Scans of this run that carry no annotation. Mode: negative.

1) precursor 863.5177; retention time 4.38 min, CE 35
98.9658 1817
100.9329 9999
115.9200 8510
123.9572 2529
136.0573 2715
144.9227 4865
151.0949 2469
158.9750 5126
211.2142 3442
255.2186 3506
315.7986 3171
795.7094 3698
814.8631 4143

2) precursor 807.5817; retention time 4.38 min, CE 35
112.9848 1237
174.0570 872
190.9624 823
191.9851 843
216.8983 1023
261.0757 910
263.3112 980
271.9463 912
303.0873 1030
351.2227 871
460.3890 1866
478.3997 3122
551.6035 1142
599.4219 925
605.4548 1015
613.7203 898
717.5505 9999
746.7403 1027

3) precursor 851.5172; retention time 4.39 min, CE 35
89.9805 242
93.9626 305
95.0944 220
99.9249 493
100.9329 9149
104.1181 264
115.9199 4951
142.0698 400
143.8297 352
145.1375 409
150.8491 364
158.9744 9999
189.1857 389
292.8057 627
314.8640 551
830.9919 612

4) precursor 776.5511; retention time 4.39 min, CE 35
86.0785 455
91.0625 510
91.1201 553
98.9143 552
101.9271 604
113.9046 733
138.8168 841
163.8239 817
168.1137 1391
183.1873 970
211.1800 869
434.3736 3645
450.1660 1106
452.3839 4353
467.1024 996
482.3931 2400
691.5339 9999
730.5533 2424

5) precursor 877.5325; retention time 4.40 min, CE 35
99.9250 220
100.9329 7641
115.9200 4201
158.9746 9999
406.8788 207
530.8157 279
632.9606 229
808.4714 235

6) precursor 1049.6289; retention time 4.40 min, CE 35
102.1266 853
110.0764 787
116.1404 1035
121.9219 934
138.1536 938
305.1954 1202
413.8225 1327
658.6790 1527
874.5557 1483
1003.6216 9999

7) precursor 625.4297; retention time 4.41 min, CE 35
97.1157 1305
158.9744 2829
267.2138 6396
279.2311 2666
287.8124 1351
311.2034 9999
313.2189 8837
447.1579 2237
498.4516 1470
557.4163 2339
625.4299 4433

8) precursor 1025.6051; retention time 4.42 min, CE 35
249.1719 847
277.7612 831
432.4667 859
442.3967 819
461.1167 821
472.4767 889
526.5814 737
536.2507 1160
542.0109 812
649.2964 900
945.5989 2644
989.6281 9999

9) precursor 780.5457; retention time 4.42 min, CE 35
106.9052 2008
118.9705 2151
124.0833 3017
128.8404 2676
129.0386 2739
136.0187 2773
140.0706 2563
162.1525 2673
249.0634 3354
278.0981 3127
315.1879 3210
395.7332 3745
399.9313 3610
443.0569 3601
717.5505 9481
780.5475 9999

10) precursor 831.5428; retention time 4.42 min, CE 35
93.0584 372
96.0355 376
112.9848 9999
128.9345 507
139.0064 685
141.0215 517
220.8309 762
250.9909 679
318.8369 787
472.9658 750
640.5508 754
640.6105 908
717.5479 1014

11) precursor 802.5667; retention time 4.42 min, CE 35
109.0904 457
113.8406 438
124.0238 539
128.0283 552
130.0865 1022
133.1385 561
155.1477 695
168.1134 856
284.7072 794
386.8184 776
425.2760 1101
460.3567 769
460.3893 3278
478.3989 3537
508.4103 2276
519.9058 889
665.1873 881
717.5505 9999

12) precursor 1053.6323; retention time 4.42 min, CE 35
115.0468 470
119.9183 411
232.1078 775
246.7996 601
375.2082 635
418.2079 1640
473.0703 774
486.4276 754
491.0700 650
594.1478 765
663.2122 710
671.3150 836
971.6110 997
973.6336 4431
990.6208 1177
1015.6414 1610
1017.6578 9999
1053.6230 825

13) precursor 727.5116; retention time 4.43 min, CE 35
94.9505 663
110.1263 562
112.9855 1215
121.8469 497
123.1351 597
130.0872 1437
141.1035 562
186.1247 987
268.3334 666
351.3019 801
395.6940 664
434.3758 4052
452.3869 3642
482.3976 1623
564.5387 677
633.7072 627
691.5405 9999
727.5171 7475

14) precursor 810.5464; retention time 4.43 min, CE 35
96.9690 1016
104.0172 399
122.8946 693
128.9446 477
150.9523 622
166.8086 580
200.0096 652
207.8185 595
212.1857 582
265.2395 690
388.3549 712
423.8542 798
582.1101 771
648.4942 3264
777.3693 751
783.4793 698
810.5467 9999

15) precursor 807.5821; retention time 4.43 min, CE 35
98.9268 1499
99.9032 1870
107.9373 2032
108.0308 1666
184.7740 2724
202.7704 2876
217.9732 2717
245.7782 3178
443.3362 3127
460.3873 2903
467.0304 3254
478.3956 3479
560.9279 3857
603.0961 3420
639.1527 3232
717.5501 9999
761.4219 4689

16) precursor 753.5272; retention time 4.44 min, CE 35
130.0863 931
140.0710 257
168.1131 930
186.1234 731
199.1803 209
294.1813 216
308.2938 527
312.2641 435
377.3150 548
425.2745 950
460.3884 4316
478.3989 5161
508.4088 1102
717.5503 9999
723.5931 200
753.5263 6489

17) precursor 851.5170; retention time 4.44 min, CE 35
100.9329 8466
100.9361 1437
104.9759 1022
115.9199 3779
158.9744 9999
207.0375 1344
668.9676 1739
722.1051 1719

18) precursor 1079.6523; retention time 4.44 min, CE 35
106.1042 544
120.9801 704
121.9902 674
151.0893 820
204.8950 930
267.9461 890
314.1112 1165
615.6263 1080
811.5482 1092
832.2615 1225
912.7502 1026
984.1909 1245
999.6486 5600
1043.6763 9999

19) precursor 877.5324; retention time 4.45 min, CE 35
94.0405 227
99.9252 386
100.9329 5888
115.9199 3625
124.0842 280
129.8588 327
140.0593 319
158.9744 9999
307.3423 432
406.7346 395
448.2561 446
614.9324 497
855.7003 442

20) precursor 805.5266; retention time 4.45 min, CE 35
112.9849 3564
163.0477 1451
209.2514 1866
218.2413 1660
233.8105 2376
270.9354 2193
627.5189 9999
759.6155 5288

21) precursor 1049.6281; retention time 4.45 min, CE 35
130.0619 435
169.8401 398
244.2284 438
266.0865 473
419.3240 544
554.2398 638
671.4534 660
728.2066 485
939.3965 491
1003.6234 9999

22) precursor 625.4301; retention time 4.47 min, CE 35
89.0629 1942
98.8975 1882
129.1177 1940
158.9743 2147
194.9209 1576
244.2245 1700
267.2141 5580
311.2033 9999
311.7592 1805
313.2191 9047
374.3434 1747
447.1579 3567
489.4289 2190
625.4291 3315

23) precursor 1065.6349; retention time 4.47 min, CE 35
111.8670 518
155.9111 809
158.0579 654
166.8309 856
205.0884 723
319.1723 864
334.0495 905
413.9647 959
505.1051 1022
566.3295 906
895.0974 1014
983.9395 954
985.6342 3261
1029.6573 9999

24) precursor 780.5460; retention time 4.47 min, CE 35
121.0657 2383
124.1299 2290
154.1727 2607
162.9358 2724
163.1708 2544
168.2140 2817
186.0113 3235
197.9160 2990
225.0784 3093
356.9174 3308
414.8836 3486
733.3610 3405
744.5701 9999
780.5520 6850

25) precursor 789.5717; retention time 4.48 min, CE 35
120.0868 392
130.0867 854
130.1603 489
133.9813 503
141.0964 449
148.1695 567
168.1129 676
178.0045 510
216.8665 555
287.8608 610
295.0521 593
345.1819 687
486.4044 3349
504.4151 2888
531.3202 1642
534.4250 1850
640.9806 585
743.5655 9999

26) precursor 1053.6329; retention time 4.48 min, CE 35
129.0727 884
213.1699 956
255.1751 1066
330.1898 1105
710.7245 1455
922.4375 1208
924.0908 1286
973.6266 3542
990.6380 2129
1017.6603 9999

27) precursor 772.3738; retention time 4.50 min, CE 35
100.9328 7582
115.9199 6869
116.1115 1645
124.1079 2066
158.9745 9999
187.0291 2593
243.8821 2450
297.2011 2634
388.0670 2719
551.4609 2636
594.3806 6342
726.4740 4714

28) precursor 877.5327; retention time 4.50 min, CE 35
100.9328 8481
109.8654 584
115.9199 5869
158.9744 9999
160.9119 852
219.2733 948
234.9833 1010
369.7050 939
646.0818 1011

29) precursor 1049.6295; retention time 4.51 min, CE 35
124.9373 464
143.8807 447
155.9831 414
190.9015 434
225.0079 505
241.7630 478
365.1612 799
487.4760 617
519.1241 592
556.3896 514
786.6785 527
1003.6238 9999

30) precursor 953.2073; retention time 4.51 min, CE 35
157.2025 5751
192.1212 8046
192.9653 8896
337.9553 8451
424.1909 9086
450.3672 8793
510.2543 8817
702.3422 9477
715.0941 9999
732.5964 8319

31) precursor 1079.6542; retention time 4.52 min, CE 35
124.1091 2739
145.0776 2588
159.1584 2472
188.2109 2927
198.2284 3213
350.8087 3286
506.1205 3630
538.9875 3264
710.5284 3720
760.9074 3476
916.2998 3720
971.1909 3891
999.6443 5893
1033.6541 5117
1043.6715 9999
1074.7173 3747

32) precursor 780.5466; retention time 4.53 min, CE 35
87.9483 3479
129.0628 6098
143.9344 5605
154.0299 6498
159.0451 5556
231.2123 7514
256.1516 6713
324.3196 7197
440.7409 7856
467.2103 8163
744.5720 9828
780.5477 9999

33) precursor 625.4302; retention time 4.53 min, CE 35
100.9333 1710
110.9557 1368
128.1249 1260
213.9189 1265
267.2139 5717
311.2035 9999
313.2187 6259
315.0611 1810
437.5069 1481
447.1565 2263
448.2136 1395
587.1610 1555
625.4294 4340

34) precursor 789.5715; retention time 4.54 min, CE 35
104.1139 491
113.9465 600
115.1092 598
122.0301 646
124.1312 712
124.1363 928
130.0862 785
136.9798 646
181.1637 718
190.9381 735
300.7338 935
486.4041 3242
504.4148 4851
531.3198 1045
534.4257 2234
742.5958 948
743.5662 9999

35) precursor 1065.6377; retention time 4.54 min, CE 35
122.0359 1820
164.8703 1709
342.9329 1946
413.2229 2212
702.9980 2257
729.6442 2221
769.3062 1849
864.7784 2131
881.3265 2060
986.6348 3994
1003.6378 4758
1030.6595 9999

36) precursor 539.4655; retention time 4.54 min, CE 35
76.9396 452
78.9781 420
84.9021 468
94.0120 411
114.1354 488
169.8509 451
249.8948 574
282.0314 483
286.8608 485
348.0811 480
354.2252 475
392.7480 533
447.4173 718
465.4292 1422
539.4661 9999

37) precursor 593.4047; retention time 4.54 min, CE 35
75.0515 8558
180.0150 8988
235.2903 8698
279.2296 9999
289.9641 9157
308.1457 8930

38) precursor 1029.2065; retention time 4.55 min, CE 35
109.1027 5185
124.1420 5795
232.9740 8481
284.8484 9442
356.1645 9999
496.2209 9130

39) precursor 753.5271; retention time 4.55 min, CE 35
85.0582 357
116.0706 488
122.1535 561
139.8455 625
268.0504 828
278.8551 719
346.1053 815
460.3886 3091
474.4049 1267
478.3978 1675
492.4141 1481
508.4056 1152
717.5508 9999
753.5260 5527

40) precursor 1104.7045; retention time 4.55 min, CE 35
113.8590 446
124.1671 537
142.9839 434
181.1247 467
208.9541 468
247.8492 539
287.2313 671
338.7007 554
398.2723 614
497.3077 1108
563.9702 587
601.3349 970
688.9731 576
756.4258 1371
1006.6843 657
1024.7018 9999
1066.6531 870
1068.7292 2993

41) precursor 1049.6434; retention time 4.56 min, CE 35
123.9742 768
126.0234 678
163.1896 1039
262.7508 1133
333.0002 987
335.3462 1059
352.1545 939
406.4052 1070
592.5985 1194
670.3970 1213
900.4408 1097
957.7575 1509
959.6172 3440
1003.6346 9999

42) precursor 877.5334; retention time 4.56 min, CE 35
100.9329 7612
108.8744 849
112.9461 942
115.9200 4099
121.1180 922
131.9219 1276
134.9114 1369
140.8475 1146
158.9744 9999
173.9676 1470
225.7471 1520
529.2992 1612
557.5292 1874
563.1511 1593
682.2048 1924
765.0767 1980

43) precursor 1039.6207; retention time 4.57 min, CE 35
101.9242 334
106.0596 359
123.0642 421
130.9036 434
142.0249 574
303.2805 607
335.2028 670
663.3147 745
763.7579 699
783.4789 631
959.6186 2639
1003.6413 9999

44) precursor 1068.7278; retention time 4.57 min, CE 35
118.1301 1335
133.9309 1527
194.8722 1714
497.4074 1915
499.3828 2104
532.2004 1809
535.5582 1723
555.8766 1946
594.1931 1877
618.7986 2013
621.2442 2174
756.4237 2281
802.1974 2163
964.6723 2275
980.3658 2192
1024.7029 9999
1030.6605 5336
1068.7303 4077

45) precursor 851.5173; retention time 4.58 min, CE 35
100.9329 8778
115.9200 6430
119.1494 2583
124.0937 2619
138.0586 3032
149.1634 2617
158.9743 9999
158.9987 3320
188.1866 3188
195.1079 3073
286.1690 3781
488.9103 3735
580.5365 3801
633.6754 5000

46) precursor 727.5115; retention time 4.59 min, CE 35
88.9064 950
112.9856 2085
168.1145 1077
223.8963 1095
239.8012 1103
373.3994 1023
402.7591 947
418.7079 942
448.3908 2220
466.4023 2863
499.2678 1015
505.2213 933
523.4998 944
544.9707 956
549.9133 1076
603.9443 991
691.5410 9999
727.5178 5991

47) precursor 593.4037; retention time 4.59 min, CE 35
95.0653 8905
97.1250 7558
97.8623 9042
127.9737 7206
135.0796 8388
180.8710 9999
243.0462 7421
313.2185 8944
468.0633 9438

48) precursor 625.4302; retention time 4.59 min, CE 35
100.9330 2009
119.8871 1116
158.9748 1854
267.2138 6474
277.8118 1229
311.2035 9999
313.2003 1362
313.2190 6869
315.0613 2680
443.2142 1616
469.0748 1210
484.1567 1269
513.3515 1250
518.6791 1235
579.0355 1245
625.4323 2641

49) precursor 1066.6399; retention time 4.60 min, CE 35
102.0370 1548
124.0811 1985
196.8939 2539
269.8351 2428
403.2993 2408
427.6720 2385
713.7803 2505
749.8305 2617
785.6736 2724
892.7304 2683
986.6267 3208
1003.6499 6166
1030.6622 9999

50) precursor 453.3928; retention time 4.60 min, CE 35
102.9301 799
103.0677 918
112.9849 9999
180.9114 1100
180.9720 1792
200.2502 855
227.2003 2849
248.8985 2070
248.9589 3081
256.7300 836
274.1960 866
316.8851 1343
420.9658 886

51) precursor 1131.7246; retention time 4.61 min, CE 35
133.0717 2517
158.1132 2837
174.1226 3049
252.7917 3291
344.9116 3403
387.4405 3376
409.9643 3484
451.2395 3506
486.3475 3535
581.7969 3493
636.6753 3593
756.4268 4360
1024.7006 9999
1051.7213 5117

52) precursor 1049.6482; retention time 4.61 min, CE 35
104.1408 472
149.0021 528
168.1597 718
291.8516 644
652.1975 691
663.3066 890
959.6168 1885
1003.6427 9999

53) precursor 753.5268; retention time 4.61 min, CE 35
94.8857 679
102.8978 714
108.8650 670
110.0094 769
114.0751 803
130.0869 1158
209.7571 1072
288.3299 1241
316.2785 1205
363.6522 1352
433.7183 1164
474.4038 5629
492.4143 3730
498.9629 1263
639.9368 1337
656.5115 1284
717.5502 9999
753.5278 7743

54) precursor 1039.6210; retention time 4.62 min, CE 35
114.9735 322
124.0985 395
124.1030 410
127.1706 321
129.1412 334
172.9278 444
390.1788 617
443.5179 490
663.3145 806
959.6176 2612
1003.6422 9999
1039.6072 629

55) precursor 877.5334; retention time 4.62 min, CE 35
96.0647 1167
100.9329 7397
115.9200 3503
126.0273 1748
142.9388 1870
158.9745 9999
174.0289 2364
178.0528 2968
347.3266 2639
414.0497 2500
440.7286 2450
488.3347 2411
733.2859 2612
808.5623 3181

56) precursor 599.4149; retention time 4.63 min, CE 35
85.1168 3525
90.0434 3042
100.9857 3269
162.1599 3259
241.1981 9999
267.2130 8783
285.1873 4699
288.2631 3447
311.2041 5512
313.2189 4426
463.2715 4299
538.7930 3320

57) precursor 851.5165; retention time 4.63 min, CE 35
89.1247 2939
100.9329 9999
104.0917 2895
110.1467 3596
115.9199 8222
158.9746 9921
181.8909 6069
323.8303 5141
336.3238 5327
572.4117 5981
707.2326 5644
813.2762 7104

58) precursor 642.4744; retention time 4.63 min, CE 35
292.0022 799
376.2518 1006
464.2732 1704
506.3187 928
596.3694 1495
642.4748 9999

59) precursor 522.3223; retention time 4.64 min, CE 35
92.8565 7792
112.9847 7568
192.8807 9999
235.1239 6913
390.6514 8827
436.9973 8920

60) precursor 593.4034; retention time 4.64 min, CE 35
110.8627 9869
113.9767 8551
143.1675 9831
187.7951 8490
250.8544 8742
261.0104 9420
313.2188 9999
317.2957 8650
357.1069 9184
417.4583 9298
544.3575 9610

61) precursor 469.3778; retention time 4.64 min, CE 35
77.9051 388
85.9582 410
111.0410 317
156.8205 367
186.0789 443
201.1019 372
262.8417 337
333.0724 648
423.1213 566
469.3777 9999

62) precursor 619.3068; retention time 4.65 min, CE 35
100.9329 8920
115.9200 4460
158.9745 9999
172.1257 1150
278.7120 1268
278.9120 1278
285.2439 1293
478.8815 1506

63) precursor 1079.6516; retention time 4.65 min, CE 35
143.9545 713
163.0453 734
164.9431 688
170.1509 748
231.2426 933
329.0511 862
375.6880 912
418.2066 2033
527.6481 815
999.6480 5458
1043.6740 9999

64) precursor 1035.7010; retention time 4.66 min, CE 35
121.9620 735
124.1060 762
124.1123 748
128.1313 820
142.0613 781
185.8329 989
197.9837 1017
368.1904 1626
451.2298 1705
480.2556 1136
493.2281 1150
495.2430 3178
526.1877 1037
657.7786 1133
901.6459 5712
945.6691 9999
989.7009 3066

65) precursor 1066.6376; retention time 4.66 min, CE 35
215.0064 2458
300.3762 3093
364.0331 3659
390.1747 3869
397.1720 2788
618.6873 3537
757.4426 3581
917.6320 3415
1029.6595 4921
1030.7727 3318
1031.6704 9999

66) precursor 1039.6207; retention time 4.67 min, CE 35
136.8209 451
155.9228 503
170.1066 597
181.1744 552
372.9136 612
464.9440 740
478.5635 737
499.4619 637
741.3505 697
777.1711 678
959.6212 2435
1003.6443 9999

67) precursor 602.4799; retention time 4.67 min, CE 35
87.0750 170
124.0234 199
318.9408 149
335.9179 167
340.1104 155
435.7525 172
602.4797 9999

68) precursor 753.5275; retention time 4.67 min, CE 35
91.9698 685
102.9720 707
112.8898 736
130.0863 979
131.8867 954
147.9713 1043
182.1061 1041
306.8977 1337
474.4041 2583
492.4146 4760
628.5664 1538
717.5505 9999
753.5259 4621

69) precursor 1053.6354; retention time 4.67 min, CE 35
128.9395 326
138.0786 329
163.0870 336
164.0706 345
168.1114 288
172.1089 292
398.1363 421
418.2081 1056
521.7369 480
536.2498 1122
677.3278 1042
686.5991 395
721.3571 415
955.6252 663
973.6331 3886
999.6442 562
1017.6588 9999
1053.6313 712

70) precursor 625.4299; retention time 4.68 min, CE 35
91.8662 1564
117.0503 1439
134.1040 1437
158.9745 1996
267.2137 9999
270.1991 1549
279.2310 1883
288.1338 1554
311.2035 8534
313.2193 6020
315.0610 2054
625.4298 5048

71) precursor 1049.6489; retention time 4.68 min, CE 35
129.9661 906
215.0996 939
318.3629 1120
426.7850 1110
451.3988 1040
543.8016 1280
619.1055 1235
959.6213 1931
999.9962 1189
1003.6411 9999

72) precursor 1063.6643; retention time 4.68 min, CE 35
198.8859 361
214.1180 464
244.8504 347
334.3279 369
418.2060 769
419.8037 361
536.2471 941
674.6905 464
677.3281 830
973.6334 3161
999.6418 777
1017.6577 9999

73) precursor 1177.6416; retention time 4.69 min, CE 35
109.9501 2602
115.9199 4855
134.8945 2627
139.0740 2832
158.9745 9999
402.1324 4091
699.5494 3881
722.6265 3784
745.2192 4074
863.1952 4265
957.1523 4533

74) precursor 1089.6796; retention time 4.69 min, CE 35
105.0350 283
110.0283 302
124.0977 458
220.8882 430
253.2880 436
418.2038 669
536.2510 535
640.8760 576
640.9398 537
742.4441 483
991.4333 547
999.6495 3305
1016.9328 521
1043.6741 9999

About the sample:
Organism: Homo sapiens
Acquired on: Obitrap ID-X Tribrid
Material: tibial bone
Decomposition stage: Skeletonised
Clinical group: deceased body donor
Method: HILIC, negative ESI, metabolomics
Time: 219 days post-mortem
Project: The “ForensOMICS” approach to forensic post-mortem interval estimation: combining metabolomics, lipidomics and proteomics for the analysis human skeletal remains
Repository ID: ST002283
